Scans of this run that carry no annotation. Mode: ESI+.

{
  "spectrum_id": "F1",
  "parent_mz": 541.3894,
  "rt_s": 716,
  "m_z": [541.389,539.365,191.106,290.192,520.477,498.717,173.140,177.084,538.874,134.070,496.106,539.326,95.089,177.160,229.124,321.283,438.317,155.103],
  "rel": [100.0,15.6,9.2,6.0,5.0,4.4,3.5,3.5,3.5,3.4,3.3,3.3,3.2,3.2,3.2,3.2,3.2,3.1]
}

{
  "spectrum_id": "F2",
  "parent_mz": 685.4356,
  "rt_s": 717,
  "m_z": [685.437,683.523,184.076,307.271,585.405,682.500,233.176,333.243,669.470,280.204,682.478,360.258,178.991,665.473,389.351,302.210,185.080,354.177],
  "rel": [100.0,37.9,29.8,7.4,6.6,6.1,6.0,5.9,5.7,5.4,5.1,5.0,4.8,4.8,4.7,4.6,4.4,4.4]
}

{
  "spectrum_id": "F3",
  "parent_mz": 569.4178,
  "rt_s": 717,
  "m_z": [569.417,567.403,548.569,264.268,221.243,107.966,548.526,566.388,488.480,247.182,136.086,288.176,532.446,567.292,86.094,195.147,329.246,396.227],
  "rel": [100.0,47.4,7.6,6.7,5.7,5.6,5.6,5.5,5.3,4.6,4.4,4.4,4.2,4.2,4.1,4.1,3.8,3.8]
}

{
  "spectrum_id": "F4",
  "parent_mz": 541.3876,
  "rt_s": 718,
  "m_z": [541.387,191.102,290.184,219.108,538.382,521.419,539.406,539.379,302.210,366.185,271.169,189.126,538.545,523.448,91.040,538.888,76.074,305.123],
  "rel": [100.0,11.5,6.1,5.8,4.9,4.6,4.5,4.1,3.5,2.8,2.7,2.6,2.6,2.5,2.4,2.4,2.4,2.3]
}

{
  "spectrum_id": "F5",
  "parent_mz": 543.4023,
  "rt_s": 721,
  "m_z": [541.390,543.402,290.188,540.384,505.421,191.103,220.111,541.298,380.057,413.398,460.773,125.089,149.088,493.273,173.908,219.101,459.402,539.423],
  "rel": [100.0,85.4,6.3,5.1,5.0,4.8,4.3,3.8,3.7,3.7,3.7,3.5,3.5,3.4,3.0,2.9,2.8,2.8]
}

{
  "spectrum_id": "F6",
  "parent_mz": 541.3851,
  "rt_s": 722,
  "m_z": [541.387,538.401,290.190,539.390,219.102,288.173,539.472,530.399,539.344,191.108,163.075,166.092,538.521,96.088,157.173,206.101,428.224,258.138],
  "rel": [100.0,5.6,4.8,4.4,4.1,4.0,3.2,3.1,3.1,3.0,2.9,2.6,2.6,2.5,2.3,2.3,2.3,2.1]
}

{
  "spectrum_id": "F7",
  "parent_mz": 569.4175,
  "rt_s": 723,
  "m_z": [569.416,567.399,191.108,318.228,289.180,551.451,549.471,548.454,319.223,262.151,192.111,499.319,263.163,303.243,371.291,555.531,566.578,180.120],
  "rel": [100.0,37.5,6.9,5.8,4.7,4.5,4.4,4.2,4.1,4.0,3.7,3.7,3.6,3.5,3.4,3.2,3.2,3.1]
}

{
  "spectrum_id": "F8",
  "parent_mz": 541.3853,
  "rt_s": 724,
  "m_z": [541.385,539.409,180.077,538.365,219.096,503.406,123.043,262.160,539.359,193.124,378.360,505.433,290.190,523.440,201.122,332.758,343.248,516.054],
  "rel": [100.0,12.5,7.7,7.4,7.1,6.1,5.4,5.4,5.4,4.4,4.3,4.3,4.1,4.1,4.0,3.7,3.7,3.7]
}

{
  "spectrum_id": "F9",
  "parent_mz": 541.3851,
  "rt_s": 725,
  "m_z": [541.387,138.065,191.099,538.418,538.575,233.119,219.097,341.267,539.425,229.158,261.221,390.465,538.380,262.168,175.072,376.752,433.316,487.181],
  "rel": [100.0,7.2,5.6,5.2,4.9,4.6,4.2,3.4,3.3,3.1,3.1,3.0,3.0,2.7,2.5,2.5,2.5,2.5]
}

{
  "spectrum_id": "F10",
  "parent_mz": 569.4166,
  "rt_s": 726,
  "m_z": [569.419,567.409,290.186,566.582,318.216,261.145,567.887,240.820,189.130,164.079,345.233,504.782,419.253,548.536,566.436,339.295,549.555,241.173],
  "rel": [100.0,47.2,8.4,7.6,7.0,6.4,6.3,6.0,5.6,5.0,4.9,4.2,4.1,4.1,4.1,3.9,3.9,3.8]
}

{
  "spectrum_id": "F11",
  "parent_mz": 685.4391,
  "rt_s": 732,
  "m_z": [685.437,184.076,683.483,250.257,117.092,647.475,238.258,682.425,668.533,379.051,669.541,682.506,263.183,345.255,669.518,115.075,379.252,506.478],
  "rel": [100.0,21.5,20.4,8.7,8.5,7.8,6.2,5.5,5.3,4.9,4.6,4.4,4.0,4.0,4.0,3.8,3.7,3.7]
}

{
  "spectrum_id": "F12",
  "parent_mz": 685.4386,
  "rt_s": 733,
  "m_z": [685.437,683.530,184.076,648.465,108.085,682.455,359.034,263.237,647.461,250.261,553.332,195.151,570.530,331.265,647.153,293.181,149.097,132.123],
  "rel": [100.0,18.9,18.7,11.8,8.4,8.2,7.6,6.6,6.5,6.1,6.1,5.8,5.8,5.6,5.3,5.2,5.0,4.9]
}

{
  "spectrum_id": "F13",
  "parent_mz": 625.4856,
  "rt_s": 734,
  "m_z": [625.479,623.468,383.328,366.309,346.250,541.454,149.137,607.477,610.508,623.032,93.070,122.105,252.238,121.099,622.052,348.202,265.082,273.262],
  "rel": [100.0,49.2,10.6,8.0,7.5,5.4,4.7,4.6,4.5,4.5,4.4,4.4,4.3,4.2,4.1,4.0,3.9,3.9]
}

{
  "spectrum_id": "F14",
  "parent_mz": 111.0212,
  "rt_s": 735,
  "m_z": [88.006,97.010,100.013,109.020,106.015,98.009,101.014,96.963,97.036],
  "rel": [100.0,58.9,42.8,21.7,15.6,15.0,14.4,12.8,10.6]
}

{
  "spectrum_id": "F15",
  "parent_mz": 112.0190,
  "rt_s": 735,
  "m_z": [97.010,109.019,100.015,88.004,89.008,98.008,106.016,108.014,107.012,96.985,99.982,110.014,102.959],
  "rel": [100.0,79.1,70.9,67.2,61.2,49.2,41.8,29.1,24.6,21.6,20.2,18.7,15.7]
}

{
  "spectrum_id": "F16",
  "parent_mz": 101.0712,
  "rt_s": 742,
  "m_z": [101.071,91.506],
  "rel": [100.0,7.9]
}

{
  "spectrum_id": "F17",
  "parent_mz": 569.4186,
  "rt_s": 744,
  "m_z": [569.419,567.398,191.108,290.187,413.805,92.076,263.232,189.128,531.458,191.187,164.923,291.195,215.191,323.099,171.129,457.397,319.235,116.076],
  "rel": [100.0,9.8,9.5,7.1,3.9,2.7,2.7,2.4,2.3,2.2,2.0,2.0,2.0,2.0,1.9,1.9,1.8,1.7]
}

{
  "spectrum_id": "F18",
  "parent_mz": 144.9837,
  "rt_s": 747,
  "m_z": [121.966,144.981,131.963,123.967,98.095,103.957,117.968,102.068,100.013,85.042,133.961],
  "rel": [100.0,50.5,24.6,22.3,20.7,12.6,9.7,9.1,8.7,7.8,4.9]
}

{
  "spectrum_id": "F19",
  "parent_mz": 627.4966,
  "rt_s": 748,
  "m_z": [627.495,625.481,625.548,624.463,625.408,609.490,346.249,247.130,371.100,259.207,275.162,383.322,588.510,365.313,316.201,293.195,307.270,347.255],
  "rel": [100.0,89.4,15.6,10.7,8.3,4.8,4.5,3.0,2.8,2.5,2.5,2.4,2.2,2.1,2.1,2.0,2.0,1.9]
}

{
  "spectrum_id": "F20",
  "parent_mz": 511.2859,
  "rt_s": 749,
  "m_z": [142.941,508.545,511.284,509.549,233.045,256.269,282.296,443.318,243.951,153.095,85.031,89.058,189.161,144.935,247.140,508.415,163.081,509.166],
  "rel": [100.0,56.7,42.6,19.3,9.2,8.9,8.9,8.4,7.9,7.4,7.2,7.2,6.9,6.2,6.2,6.2,5.9,5.9]
}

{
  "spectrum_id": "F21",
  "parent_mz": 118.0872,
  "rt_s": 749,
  "m_z": [118.086,101.055],
  "rel": [100.0,11.6]
}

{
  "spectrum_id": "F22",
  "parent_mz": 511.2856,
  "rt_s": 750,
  "m_z": [142.940,508.546,509.553,511.288,469.344,101.072,508.319,287.116,137.059,151.150,203.068,393.208,427.362,509.380,229.158,308.269,144.944,127.150],
  "rel": [100.0,29.6,11.5,10.9,9.6,7.2,6.2,5.5,5.0,5.0,4.4,4.3,4.3,4.3,4.1,4.1,3.9,3.8]
}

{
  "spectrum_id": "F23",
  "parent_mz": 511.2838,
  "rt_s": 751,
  "m_z": [142.941,511.285,508.547,509.547,144.935,508.351,375.246,347.276,400.223,309.808,301.137,509.268,203.026,486.921,147.118,160.952,263.266,131.071],
  "rel": [100.0,37.2,29.5,15.0,12.5,8.2,7.9,7.3,6.6,6.4,6.0,5.3,5.1,4.9,4.8,4.6,4.6,4.4]
}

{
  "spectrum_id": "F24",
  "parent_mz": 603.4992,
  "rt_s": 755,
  "m_z": [603.493,601.481,585.497,600.466,587.507,307.266,489.400,389.337,601.535,391.356,390.346,261.221,490.406,588.483,161.139,119.085,217.190,135.118],
  "rel": [100.0,94.3,53.7,46.3,44.8,38.2,34.6,28.1,23.3,22.7,18.5,17.0,16.4,14.9,14.6,14.3,14.3,14.0]
}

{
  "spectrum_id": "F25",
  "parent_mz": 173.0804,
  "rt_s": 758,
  "m_z": [173.079,130.060,146.100,157.088,87.951,85.039,117.040,135.968],
  "rel": [100.0,29.5,12.3,7.2,6.3,5.7,5.7,4.5]
}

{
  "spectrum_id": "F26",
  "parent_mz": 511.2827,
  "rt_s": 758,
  "m_z": [142.941,508.548,511.280,509.554,144.943,283.221,509.449,158.964,89.060,198.066,282.322,284.291,470.303,453.202,204.187,414.205,462.108,147.113],
  "rel": [100.0,70.0,27.5,19.2,12.1,7.6,6.9,6.7,6.5,6.3,6.3,6.3,6.3,6.0,5.8,5.8,5.8,5.6]
}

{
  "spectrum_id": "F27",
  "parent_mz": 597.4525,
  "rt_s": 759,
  "m_z": [597.449,595.433,512.280,513.281,318.216,577.479,595.094,583.463,345.250,454.387,578.496,135.023,330.249,94.042,277.186,97.066,333.217,562.341],
  "rel": [100.0,32.8,6.9,6.3,6.1,4.3,4.2,4.1,3.9,3.9,3.8,3.6,3.6,3.5,3.5,3.4,3.2,3.1]
}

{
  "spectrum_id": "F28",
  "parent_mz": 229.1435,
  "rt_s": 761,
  "m_z": [229.142,190.102,161.070,159.964,86.090,184.886,203.142,186.981],
  "rel": [100.0,15.7,14.2,11.8,11.3,11.3,10.3,8.8]
}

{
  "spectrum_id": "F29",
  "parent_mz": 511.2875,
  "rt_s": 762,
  "m_z": [142.941,509.552,511.285,508.552,209.085,468.404,508.333,508.583,142.976,476.831,143.937,155.109,508.493,339.306,500.346,283.282,509.418,336.998],
  "rel": [100.0,23.0,14.3,13.5,6.6,6.1,5.9,5.9,5.5,5.5,5.0,4.8,4.8,4.5,4.5,4.3,4.2,4.0]
}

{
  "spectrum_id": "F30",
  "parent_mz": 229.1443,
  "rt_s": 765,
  "m_z": [229.142,103.055,211.147,187.970,120.018,206.989,163.004,176.973,149.071,185.984,186.980],
  "rel": [100.0,10.6,8.1,7.6,6.9,6.4,5.7,5.7,5.4,4.9,4.2]
}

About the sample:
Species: Mus musculus
MS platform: maXis
Run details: time: 11 months; method: reverse phase C18, ESI positive, maXis Impact HD; extract: ethanol-water (9:1); treatment: high-fat diet; genotype: Cd8a knockout; health: NASH, HCC, CD8KO; antibiotics: none; material: feces; strain: C57Bl/6
Project: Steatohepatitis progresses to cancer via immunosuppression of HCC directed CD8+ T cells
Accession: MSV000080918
